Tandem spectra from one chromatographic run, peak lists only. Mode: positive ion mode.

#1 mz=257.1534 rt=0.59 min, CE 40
72.0812 4
82.9510 2
90.0917 5
95.9380 2
100.1123 2
123.0117 6
212.0956 100
233.8908 3
239.1397 2
240.1533 3
240.8424 2
257.1496 12

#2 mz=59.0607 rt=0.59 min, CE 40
52.9810 2
55.1940 2
59.0607 100

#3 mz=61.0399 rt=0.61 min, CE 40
57.7951 3
61.0399 100

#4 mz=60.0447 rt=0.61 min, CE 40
60.0447 100
60.0559 42
60.0812 29

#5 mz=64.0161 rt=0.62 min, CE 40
50.7222 84
51.2246 69
52.4874 76
52.8164 65
52.8463 63
53.1012 81
53.4987 68
53.8395 68
54.2554 70
54.9857 64
55.2374 80
55.9662 78
56.2128 69
56.8169 68
59.5929 100
61.6131 62

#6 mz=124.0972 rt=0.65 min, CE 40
83.0609 100
95.0727 77

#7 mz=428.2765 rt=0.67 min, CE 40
72.5853 87
95.9731 84
147.1642 91
193.1786 100

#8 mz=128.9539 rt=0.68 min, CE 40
62.9819 20
128.9539 100

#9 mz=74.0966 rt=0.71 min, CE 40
74.0603 1
74.0966 100

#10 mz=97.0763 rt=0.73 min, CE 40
70.0654 8
97.0765 100

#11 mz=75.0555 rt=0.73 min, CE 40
58.0291 100
75.0556 73

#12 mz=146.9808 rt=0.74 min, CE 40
91.0544 40
123.9643 74
124.8646 34
130.0290 100

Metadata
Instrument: Thermo Q Exactive HF-X Orbitrap
Preparation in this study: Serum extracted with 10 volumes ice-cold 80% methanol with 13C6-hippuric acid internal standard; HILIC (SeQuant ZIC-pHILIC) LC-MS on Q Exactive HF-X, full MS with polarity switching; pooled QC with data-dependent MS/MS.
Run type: pooled QC
Method: positive ion data-dependent MS/MS
Sample: chromatography: HILIC; SeQuant ZIC- pHILIC (150 x 2.1mm,5um); material: Blood (serum)
Study: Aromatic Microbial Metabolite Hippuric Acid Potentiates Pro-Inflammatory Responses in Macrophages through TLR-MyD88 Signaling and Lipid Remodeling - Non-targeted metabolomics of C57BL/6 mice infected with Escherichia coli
